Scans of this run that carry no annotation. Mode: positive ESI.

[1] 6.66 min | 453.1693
mass | RelativeIntensity
:-: | :-:
51.9405 | 4
67.0546 | 7
67.0746 | 5
69.0704 | 6
81.0701 | 9
95.0860 | 14
104.1074 | 6
107.0861 | 8
119.0862 | 9
138.0834 | 6
147.1174 | 6
149.0968 | 10
159.1179 | 7
281.0984 | 5
418.1499 | 6
453.1681 | 100

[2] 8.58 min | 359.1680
mass | RelativeIntensity
:-: | :-:
54.9959 | 4
72.9374 | 11
90.9482 | 7
91.0543 | 9
131.0861 | 5
138.9846 | 6
165.0000 | 14
166.9790 | 8
167.9196 | 5
168.9949 | 6
178.9801 | 6
180.9954 | 6
228.7560 | 6
263.7657 | 5
357.1496 | 11
359.1672 | 100

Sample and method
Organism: Mus musculus
Instrument: Q Exactive
Project: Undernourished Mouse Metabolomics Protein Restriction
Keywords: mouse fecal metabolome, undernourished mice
